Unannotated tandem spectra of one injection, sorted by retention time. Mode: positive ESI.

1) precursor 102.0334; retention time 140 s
79.016 / 41; 80.037 / 8; 84.958 / 8; 88.023 / 100; 89.073 / 3; 97.028 / 36; 97.109 / 2; 100.030 / 10

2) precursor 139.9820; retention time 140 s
79.014 / 28; 82.025 / 40; 98.956 / 65; 106.028 / 37; 113.969 / 29; 116.963 / 75; 120.018 / 37; 121.972 / 58; 126.961 / 24; 139.982 / 100

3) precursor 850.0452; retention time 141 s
234.965 / 32; 324.924 / 28; 350.956 / 28; 513.946 / 26; 755.640 / 41; 807.993 / 100; 808.988 / 29; 809.995 / 37; 813.184 / 31; 850.053 / 29

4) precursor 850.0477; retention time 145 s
83.021 / 52; 396.967 / 44; 451.957 / 37; 454.836 / 37; 471.306 / 33; 621.893 / 34; 663.633 / 35; 718.570 / 42; 728.942 / 33; 807.997 / 100

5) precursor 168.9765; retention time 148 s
106.979 / 52; 114.968 / 61; 116.964 / 100; 125.988 / 51; 126.947 / 54; 133.966 / 43; 139.990 / 51; 141.980 / 48; 145.964 / 59; 149.965 / 43

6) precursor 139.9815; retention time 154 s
82.026 / 22; 97.025 / 17; 97.973 / 23; 116.965 / 20; 118.037 / 23; 121.042 / 19; 126.047 / 24; 133.985 / 23; 134.015 / 19; 139.982 / 100

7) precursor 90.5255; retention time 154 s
79.016 / 26; 87.003 / 23; 87.929 / 27; 88.022 / 100; 88.106 / 15; 89.025 / 21

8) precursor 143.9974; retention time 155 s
84.958 / 99; 85.022 / 63; 103.958 / 42; 104.011 / 51; 116.973 / 50; 120.020 / 42; 122.019 / 45; 125.987 / 100; 126.986 / 42; 143.997 / 58

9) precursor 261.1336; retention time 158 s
133.062 / 20; 198.003 / 20; 200.102 / 23; 200.966 / 34; 203.031 / 23; 207.020 / 20; 221.076 / 27; 237.968 / 20; 238.036 / 32; 261.132 / 100

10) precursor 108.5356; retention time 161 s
87.003 / 100; 90.944 / 32; 98.014 / 75; 99.949 / 41; 106.032 / 95; 106.050 / 65

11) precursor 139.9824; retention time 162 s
82.027 / 88; 88.020 / 51; 98.957 / 43; 98.979 / 26; 99.959 / 37; 105.045 / 32; 116.964 / 38; 126.963 / 40; 128.041 / 51; 139.980 / 100

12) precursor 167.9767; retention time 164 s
84.958 / 22; 105.962 / 21; 121.973 / 25; 139.982 / 24; 143.995 / 23; 144.960 / 21; 150.066 / 21; 161.126 / 25; 164.974 / 22; 167.976 / 100

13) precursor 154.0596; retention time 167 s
82.040 / 8; 101.041 / 11; 121.044 / 7; 122.050 / 7; 124.088 / 8; 127.035 / 34; 128.036 / 6; 129.047 / 8; 139.035 / 8; 154.060 / 100

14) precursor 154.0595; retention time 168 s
109.046 / 3; 121.045 / 6; 127.034 / 14; 128.037 / 6; 131.973 / 4; 134.033 / 4; 142.052 / 4; 147.033 / 3; 151.035 / 6; 154.060 / 100

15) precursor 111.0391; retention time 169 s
87.004 / 100; 88.023 / 74; 90.008 / 27; 96.007 / 9; 97.009 / 22; 97.026 / 60; 99.015 / 67; 100.010 / 23; 104.868 / 2; 104.927 / 8

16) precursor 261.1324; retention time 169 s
143.996 / 33; 172.114 / 22; 179.004 / 33; 215.040 / 27; 219.138 / 27; 221.051 / 23; 232.021 / 28; 234.067 / 22; 249.988 / 28; 261.133 / 100

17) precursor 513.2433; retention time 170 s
172.099 / 36; 186.113 / 41; 268.117 / 100; 269.121 / 44; 313.366 / 38; 331.221 / 43; 386.883 / 34; 402.982 / 40; 426.447 / 35; 450.027 / 60

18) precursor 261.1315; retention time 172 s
141.050 / 22; 144.988 / 16; 157.941 / 16; 162.960 / 18; 194.000 / 18; 197.005 / 21; 203.039 / 27; 213.953 / 26; 219.938 / 20; 261.133 / 100

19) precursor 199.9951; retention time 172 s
115.983 / 44; 156.976 / 45; 157.989 / 52; 158.964 / 42; 159.982 / 55; 170.978 / 100; 177.977 / 60; 183.132 / 57; 187.016 / 52; 196.119 / 53

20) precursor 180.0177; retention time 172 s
84.957 / 57; 105.069 / 85; 111.969 / 100; 116.968 / 94; 117.966 / 69; 137.981 / 55; 139.964 / 88; 141.883 / 65; 143.963 / 86; 143.994 / 63

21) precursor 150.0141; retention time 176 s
98.972 / 100; 128.023 / 53; 132.005 / 79; 133.006 / 52; 139.978 / 50; 140.002 / 47

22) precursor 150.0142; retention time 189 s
84.962 / 51; 104.992 / 35; 105.031 / 42; 105.965 / 36; 114.973 / 55; 128.062 / 15; 131.033 / 57; 131.974 / 66; 132.002 / 52; 150.014 / 100

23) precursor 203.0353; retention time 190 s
139.984 / 56; 144.000 / 73; 144.992 / 48; 145.924 / 55; 162.009 / 100; 163.015 / 48; 180.119 / 58; 183.072 / 64; 189.134 / 58; 197.007 / 52

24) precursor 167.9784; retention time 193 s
84.960 / 26; 89.060 / 20; 125.091 / 28; 125.986 / 25; 139.981 / 20; 140.041 / 22; 144.961 / 25; 150.941 / 35; 151.092 / 26; 167.978 / 100

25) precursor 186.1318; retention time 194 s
109.061 / 36; 143.999 / 46; 145.101 / 36; 147.087 / 33; 160.993 / 37; 162.009 / 40; 162.062 / 40; 163.117 / 100; 167.110 / 39; 186.133 / 81

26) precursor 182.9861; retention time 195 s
97.967 / 81; 116.964 / 30; 127.972 / 34; 139.986 / 33; 141.961 / 35; 151.063 / 36; 159.969 / 100; 160.063 / 35; 160.979 / 41; 177.980 / 46

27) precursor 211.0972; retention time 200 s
97.987 / 37; 116.001 / 37; 130.093 / 41; 136.004 / 37; 143.995 / 40; 160.988 / 37; 162.011 / 45; 175.099 / 48; 195.121 / 100; 211.096 / 51

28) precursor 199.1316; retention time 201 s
156.137 / 6; 157.147 / 7; 157.975 / 8; 158.962 / 10; 160.980 / 8; 170.083 / 8; 175.954 / 5; 183.149 / 10; 184.157 / 6; 199.133 / 100

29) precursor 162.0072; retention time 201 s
101.091 / 41; 101.947 / 43; 138.989 / 51; 139.983 / 41; 144.000 / 100; 144.995 / 34; 149.070 / 50; 150.043 / 39; 150.996 / 39; 151.075 / 43

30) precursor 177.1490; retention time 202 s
84.956 / 32; 101.094 / 100; 106.994 / 26; 115.975 / 30; 121.042 / 59; 136.071 / 32; 141.962 / 23; 150.018 / 48; 159.008 / 44; 177.149 / 38

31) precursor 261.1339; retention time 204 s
117.020 / 34; 143.998 / 31; 154.946 / 32; 162.007 / 31; 163.983 / 31; 166.098 / 31; 186.115 / 51; 192.961 / 43; 217.995 / 32; 261.133 / 100

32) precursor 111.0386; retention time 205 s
79.020 / 28; 87.002 / 36; 88.024 / 100; 89.002 / 39; 97.029 / 98; 98.030 / 49; 99.014 / 69; 100.034 / 28; 102.033 / 35; 109.031 / 38

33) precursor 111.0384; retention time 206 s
79.018 / 63; 87.000 / 33; 88.020 / 67; 95.937 / 4; 97.027 / 100; 97.081 / 6; 98.004 / 31; 99.015 / 72; 100.014 / 9; 106.033 / 34

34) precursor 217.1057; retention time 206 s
158.078 / 22; 166.988 / 22; 174.984 / 23; 175.974 / 22; 176.040 / 19; 192.952 / 27; 194.139 / 25; 198.154 / 27; 200.132 / 21; 217.104 / 100

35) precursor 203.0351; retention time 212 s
97.990 / 53; 101.083 / 51; 121.971 / 51; 123.968 / 49; 142.977 / 43; 144.992 / 64; 162.004 / 100; 162.984 / 54; 179.985 / 57; 180.021 / 55

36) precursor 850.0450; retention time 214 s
351.952 / 34; 395.966 / 50; 447.674 / 44; 593.819 / 43; 619.779 / 38; 725.913 / 40; 732.398 / 40; 807.999 / 100; 808.999 / 35; 810.019 / 35

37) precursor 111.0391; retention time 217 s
87.001 / 50; 88.005 / 22; 88.023 / 100; 93.067 / 25; 93.874 / 28; 96.007 / 21; 97.029 / 87; 99.011 / 30; 100.031 / 49; 109.022 / 24

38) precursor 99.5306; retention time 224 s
78.000 / 50; 88.023 / 62; 97.006 / 17; 97.028 / 100

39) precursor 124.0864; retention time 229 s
83.025 / 38; 91.028 / 47; 97.989 / 33; 118.999 / 31; 124.086 / 100

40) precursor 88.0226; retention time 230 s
87.004 / 100; 88.024 / 97

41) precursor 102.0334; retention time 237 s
79.016 / 35; 84.959 / 42; 88.020 / 100; 89.998 / 5; 93.982 / 8; 97.026 / 52

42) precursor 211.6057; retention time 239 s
97.991 / 100; 143.993 / 67; 152.078 / 79; 152.932 / 65; 168.946 / 83; 181.091 / 76; 191.115 / 83; 193.104 / 80; 195.090 / 69; 196.038 / 70

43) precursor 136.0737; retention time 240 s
104.025 / 6; 115.077 / 21; 119.072 / 16; 129.047 / 14; 133.050 / 10; 136.075 / 100

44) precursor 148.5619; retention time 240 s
90.977 / 50; 108.021 / 50; 109.029 / 51; 113.075 / 31; 131.970 / 45; 132.002 / 100

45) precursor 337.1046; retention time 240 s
125.033 / 40; 171.077 / 40; 227.966 / 40; 250.954 / 29; 254.107 / 46; 265.085 / 29; 292.051 / 26; 296.886 / 33; 321.033 / 33; 337.108 / 100

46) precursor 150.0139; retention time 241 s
110.007 / 66; 113.043 / 65; 117.007 / 42; 126.959 / 13; 128.050 / 48; 130.006 / 55; 132.002 / 37; 141.978 / 48; 150.013 / 100

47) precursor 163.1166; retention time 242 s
97.991 / 36; 121.969 / 46; 128.047 / 34; 130.049 / 37; 137.061 / 38; 139.982 / 100; 145.104 / 37; 149.068 / 39; 151.067 / 66; 160.072 / 37

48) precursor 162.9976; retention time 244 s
94.952 / 46; 101.037 / 43; 110.040 / 43; 134.091 / 50; 137.063 / 44; 139.981 / 100; 139.997 / 43; 145.108 / 45; 151.066 / 41; 160.073 / 45

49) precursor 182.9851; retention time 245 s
97.966 / 100; 113.986 / 73; 125.986 / 54; 140.056 / 70; 141.959 / 57; 142.977 / 61; 156.140 / 76; 159.968 / 75; 160.962 / 63; 164.079 / 58

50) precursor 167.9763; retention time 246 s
84.961 / 47; 108.938 / 44; 121.971 / 35; 138.988 / 35; 139.058 / 49; 143.058 / 41; 143.997 / 71; 144.974 / 46; 154.975 / 42; 167.978 / 100

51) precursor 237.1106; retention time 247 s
117.055 / 27; 123.082 / 33; 163.025 / 28; 178.997 / 35; 190.160 / 36; 195.135 / 30; 207.123 / 28; 219.129 / 27; 221.940 / 38; 237.112 / 100

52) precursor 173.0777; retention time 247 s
101.061 / 35; 109.098 / 55; 113.941 / 60; 114.089 / 55; 131.026 / 51; 132.984 / 36; 150.015 / 55; 158.072 / 51; 163.157 / 42; 173.078 / 100

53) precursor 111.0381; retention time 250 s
77.996 / 71; 79.018 / 63; 88.023 / 82; 97.026 / 72; 98.016 / 63; 98.030 / 69; 99.015 / 65; 100.006 / 18; 100.030 / 100; 109.025 / 73

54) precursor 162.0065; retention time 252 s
83.084 / 41; 84.954 / 32; 97.044 / 32; 97.990 / 44; 116.005 / 35; 137.985 / 35; 139.979 / 100; 144.995 / 38; 152.952 / 33; 162.008 / 85

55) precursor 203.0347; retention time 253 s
84.959 / 85; 101.057 / 78; 101.948 / 75; 116.977 / 89; 143.993 / 76; 144.990 / 81; 162.028 / 82; 163.004 / 99; 178.999 / 100; 187.005 / 81

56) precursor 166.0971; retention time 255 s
84.959 / 100; 106.955 / 23; 109.060 / 18; 118.959 / 26; 125.986 / 55; 126.977 / 26; 144.000 / 20; 155.984 / 29; 162.005 / 34; 166.097 / 80

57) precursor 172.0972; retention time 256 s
97.994 / 43; 112.952 / 42; 114.091 / 85; 131.983 / 43; 132.001 / 53; 150.015 / 100; 164.000 / 5

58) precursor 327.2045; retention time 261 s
97.989 / 28; 106.087 / 23; 136.074 / 19; 192.130 / 19; 212.088 / 22; 214.122 / 100; 214.151 / 18; 215.124 / 44; 232.130 / 34; 234.971 / 31

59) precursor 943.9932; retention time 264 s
107.963 / 15; 136.078 / 15; 187.145 / 12; 263.091 / 12; 380.121 / 16; 417.687 / 15; 635.799 / 15; 668.087 / 14; 670.911 / 13; 943.983 / 100

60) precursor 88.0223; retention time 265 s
86.022 / 100; 88.022 / 62

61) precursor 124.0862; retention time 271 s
82.026 / 17; 88.018 / 20; 100.030 / 12; 104.902 / 10; 107.070 / 20; 114.090 / 10; 124.087 / 100

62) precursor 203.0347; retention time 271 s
101.948 / 55; 126.984 / 44; 143.998 / 89; 144.993 / 88; 161.988 / 73; 162.009 / 100; 163.101 / 54; 164.110 / 52; 180.017 / 52; 189.995 / 56

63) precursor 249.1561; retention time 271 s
136.072 / 100; 136.905 / 15; 154.080 / 14; 187.036 / 19; 189.998 / 16; 190.975 / 21; 198.913 / 20; 208.975 / 17; 210.103 / 17; 231.114 / 21

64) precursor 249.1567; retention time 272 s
124.083 / 17; 136.074 / 100; 142.061 / 17; 144.002 / 16; 172.950 / 17; 185.991 / 12; 188.969 / 12; 202.966 / 13; 207.125 / 13; 226.034 / 20

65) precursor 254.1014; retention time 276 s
163.156 / 20; 172.093 / 33; 172.132 / 19; 175.045 / 23; 195.104 / 27; 209.006 / 23; 211.940 / 17; 230.917 / 15; 239.137 / 16; 254.101 / 100

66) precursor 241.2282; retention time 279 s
148.009 / 27; 167.179 / 49; 179.003 / 24; 198.989 / 23; 209.079 / 37; 217.001 / 26; 219.194 / 29; 219.951 / 34; 239.073 / 23; 241.230 / 100

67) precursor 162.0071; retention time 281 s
84.973 / 44; 101.949 / 62; 107.089 / 62; 125.984 / 65; 138.988 / 55; 139.984 / 45; 140.064 / 48; 143.998 / 100; 162.008 / 69

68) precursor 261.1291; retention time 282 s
98.989 / 94; 113.057 / 66; 148.088 / 64; 162.006 / 91; 203.037 / 79; 215.982 / 87; 236.990 / 75; 240.033 / 79; 256.031 / 84; 259.130 / 100

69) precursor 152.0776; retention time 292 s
84.040 / 80; 115.999 / 100; 125.073 / 88; 129.060 / 75; 133.059 / 83; 147.019 / 80; 150.079 / 27

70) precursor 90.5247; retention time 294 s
79.015 / 42; 79.519 / 14; 82.410 / 5; 88.022 / 100; 88.128 / 6; 88.150 / 6; 88.524 / 11; 90.525 / 18

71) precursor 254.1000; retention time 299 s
87.051 / 43; 114.090 / 31; 134.925 / 32; 147.989 / 35; 172.097 / 94; 173.101 / 71; 211.101 / 39; 214.122 / 31; 239.156 / 31; 254.101 / 100

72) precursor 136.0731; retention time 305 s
126.979 / 21; 136.074 / 100

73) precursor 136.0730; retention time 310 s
94.063 / 14; 100.020 / 15; 102.012 / 24; 112.020 / 22; 124.052 / 24; 136.074 / 100

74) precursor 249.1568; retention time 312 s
132.988 / 57; 136.073 / 100; 137.074 / 62; 173.124 / 49; 181.115 / 55; 191.021 / 57; 191.120 / 52; 197.083 / 42; 213.047 / 43; 231.174 / 46

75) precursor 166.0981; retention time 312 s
84.957 / 52; 102.968 / 43; 124.087 / 90; 125.078 / 45; 125.981 / 29; 126.071 / 31; 143.995 / 40; 162.008 / 33; 164.069 / 36; 166.095 / 100

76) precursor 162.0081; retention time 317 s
80.961 / 49; 84.959 / 75; 97.987 / 72; 116.011 / 98; 137.986 / 89; 138.026 / 40; 138.136 / 47; 139.983 / 100; 143.992 / 85

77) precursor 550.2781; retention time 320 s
304.126 / 9; 328.070 / 7; 331.786 / 8; 376.817 / 7; 437.194 / 100; 438.195 / 38; 439.202 / 13; 489.143 / 8; 532.000 / 7; 547.236 / 7

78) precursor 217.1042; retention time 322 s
133.978 / 19; 163.108 / 20; 166.008 / 23; 171.980 / 12; 172.093 / 10; 176.952 / 18; 177.007 / 12; 193.004 / 13; 207.099 / 21; 217.102 / 100

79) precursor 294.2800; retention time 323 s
111.115 / 18; 193.195 / 16; 208.205 / 17; 235.087 / 17; 249.137 / 17; 252.857 / 16; 268.070 / 25; 275.052 / 21; 277.248 / 16; 294.281 / 100

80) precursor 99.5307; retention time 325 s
79.017 / 43; 87.003 / 52; 88.020 / 98; 96.009 / 40; 97.027 / 100; 97.990 / 43; 98.020 / 50

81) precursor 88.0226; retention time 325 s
79.071 / 100

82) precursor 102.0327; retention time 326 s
79.017 / 100; 83.006 / 7; 88.023 / 88; 97.029 / 23; 97.093 / 4; 100.026 / 12; 102.035 / 16

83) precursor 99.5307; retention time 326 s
87.002 / 39; 88.020 / 59; 88.998 / 55; 96.011 / 69; 97.027 / 100

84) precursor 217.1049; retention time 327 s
80.947 / 32; 133.932 / 44; 151.963 / 32; 178.008 / 24; 184.027 / 32; 186.932 / 26; 194.954 / 46; 199.994 / 22; 204.999 / 38; 217.104 / 100

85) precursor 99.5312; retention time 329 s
79.039 / 4; 88.005 / 56; 88.024 / 100; 97.009 / 53; 97.028 / 57; 98.018 / 44

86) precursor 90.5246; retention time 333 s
79.016 / 56; 80.082 / 5; 87.969 / 4; 88.022 / 100; 88.908 / 2

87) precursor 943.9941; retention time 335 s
277.926 / 35; 334.901 / 37; 445.892 / 40; 447.186 / 55; 473.113 / 42; 544.668 / 46; 557.127 / 36; 787.325 / 47; 850.106 / 40; 943.994 / 100

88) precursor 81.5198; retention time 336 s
79.018 / 100

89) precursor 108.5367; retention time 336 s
78.000 / 52; 100.013 / 100; 106.032 / 35

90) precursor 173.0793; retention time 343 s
89.940 / 23; 114.089 / 100; 130.056 / 18; 130.099 / 19; 131.926 / 22; 132.020 / 21; 132.981 / 21; 138.029 / 25; 154.968 / 24; 173.078 / 26

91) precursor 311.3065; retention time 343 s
97.989 / 61; 113.028 / 72; 137.129 / 75; 144.126 / 100; 172.096 / 73; 249.015 / 63; 250.967 / 86; 254.136 / 61; 254.244 / 63; 255.053 / 61

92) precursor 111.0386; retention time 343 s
77.998 / 90; 79.016 / 92; 88.020 / 100; 97.025 / 92; 98.892 / 46; 99.011 / 76; 100.015 / 100; 109.036 / 87; 111.040 / 65

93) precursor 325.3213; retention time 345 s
185.094 / 24; 200.197 / 33; 219.017 / 25; 264.890 / 32; 271.235 / 25; 285.272 / 25; 287.078 / 33; 302.095 / 32; 305.154 / 24; 325.323 / 100

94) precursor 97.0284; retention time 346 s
97.024 / 100

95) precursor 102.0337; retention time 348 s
79.017 / 69; 80.014 / 20; 81.096 / 10; 88.023 / 100; 89.019 / 20; 97.029 / 87; 99.901 / 8; 100.030 / 18

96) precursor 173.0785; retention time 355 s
107.957 / 44; 114.089 / 93; 119.062 / 10; 129.054 / 27; 143.011 / 4; 150.014 / 39; 153.950 / 46; 173.077 / 100

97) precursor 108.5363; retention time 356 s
97.515 / 15; 97.989 / 13; 98.513 / 100; 98.999 / 6

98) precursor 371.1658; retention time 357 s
122.074 / 69; 177.119 / 52; 228.066 / 69; 296.167 / 56; 328.214 / 100; 329.903 / 56; 331.222 / 77; 345.240 / 49; 347.219 / 49; 371.168 / 52

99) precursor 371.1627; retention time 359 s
91.056 / 23; 136.079 / 40; 173.136 / 25; 199.049 / 20; 284.122 / 24; 293.079 / 22; 329.218 / 23; 331.958 / 23; 345.064 / 25; 371.161 / 100

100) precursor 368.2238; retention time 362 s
169.032 / 49; 199.102 / 63; 217.056 / 50; 255.111 / 52; 323.971 / 56; 327.192 / 100; 328.871 / 61; 339.348 / 50; 345.204 / 75; 346.224 / 76

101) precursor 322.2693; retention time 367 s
97.099 / 20; 114.086 / 16; 127.058 / 19; 222.011 / 29; 237.931 / 16; 258.922 / 23; 261.960 / 18; 263.165 / 23; 277.266 / 27; 322.272 / 100

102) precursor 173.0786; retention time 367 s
76.929 / 47; 109.955 / 69; 114.088 / 79; 148.978 / 56; 156.143 / 71; 156.977 / 58; 164.883 / 52; 167.088 / 51; 170.013 / 47; 173.080 / 100

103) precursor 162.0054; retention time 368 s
101.003 / 54; 101.950 / 31; 107.068 / 51; 115.999 / 38; 116.971 / 50; 139.981 / 39; 143.994 / 52; 160.060 / 77; 162.008 / 100

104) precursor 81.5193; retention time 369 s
79.016 / 100; 79.416 / 58

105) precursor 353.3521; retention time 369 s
79.009 / 38; 99.066 / 35; 120.991 / 34; 129.096 / 31; 183.117 / 40; 185.027 / 34; 185.108 / 30; 310.095 / 34; 351.258 / 37; 353.354 / 100

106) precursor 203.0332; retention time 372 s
85.963 / 86; 117.981 / 83; 130.085 / 56; 136.073 / 58; 142.064 / 63; 142.923 / 45; 144.988 / 100; 161.012 / 75; 161.093 / 56; 172.041 / 47

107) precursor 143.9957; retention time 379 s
83.023 / 40; 84.959 / 36; 103.955 / 49; 108.965 / 53; 121.965 / 100; 124.088 / 45; 125.981 / 52; 133.038 / 55; 139.983 / 43; 143.999 / 36

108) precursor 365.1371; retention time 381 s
97.099 / 94; 112.044 / 95; 162.016 / 86; 172.101 / 100; 266.933 / 86; 307.280 / 97; 326.208 / 94; 333.157 / 98; 350.335 / 97; 365.137 / 90

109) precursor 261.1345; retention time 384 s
141.054 / 12; 171.964 / 16; 172.995 / 11; 173.094 / 20; 175.117 / 7; 218.998 / 15; 219.023 / 25; 233.102 / 15; 249.035 / 17; 261.132 / 100

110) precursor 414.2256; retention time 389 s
82.026 / 28; 153.083 / 23; 301.145 / 100; 302.143 / 64; 303.143 / 38; 332.124 / 23; 364.151 / 25; 370.297 / 25; 371.171 / 36; 393.095 / 21

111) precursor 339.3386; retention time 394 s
123.078 / 20; 144.121 / 21; 232.929 / 18; 266.141 / 18; 281.001 / 20; 283.295 / 18; 294.214 / 18; 294.286 / 23; 296.294 / 19; 339.335 / 100

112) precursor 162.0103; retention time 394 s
99.047 / 56; 117.962 / 14; 121.973 / 38; 126.982 / 47; 132.162 / 5; 135.078 / 55; 139.978 / 100; 144.081 / 65

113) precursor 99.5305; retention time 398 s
88.021 / 100; 89.000 / 67; 91.003 / 17; 97.029 / 80

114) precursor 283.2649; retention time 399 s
85.103 / 40; 93.071 / 46; 111.120 / 61; 121.101 / 76; 151.150 / 45; 157.122 / 77; 166.098 / 47; 240.018 / 41; 266.257 / 54; 283.268 / 100

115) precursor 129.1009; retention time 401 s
93.056 / 41; 129.103 / 100

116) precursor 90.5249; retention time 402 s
79.015 / 26; 79.041 / 3; 87.990 / 11; 88.022 / 100; 89.021 / 15

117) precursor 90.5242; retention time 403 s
76.517 / 20; 79.017 / 30; 88.022 / 100; 88.520 / 23; 90.526 / 25

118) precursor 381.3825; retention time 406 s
146.027 / 26; 224.071 / 29; 333.875 / 34; 337.281 / 29; 338.350 / 32; 351.127 / 30; 353.351 / 25; 353.863 / 29; 379.214 / 27; 381.382 / 100

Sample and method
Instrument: maXis
Method: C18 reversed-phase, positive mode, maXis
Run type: blank
Study: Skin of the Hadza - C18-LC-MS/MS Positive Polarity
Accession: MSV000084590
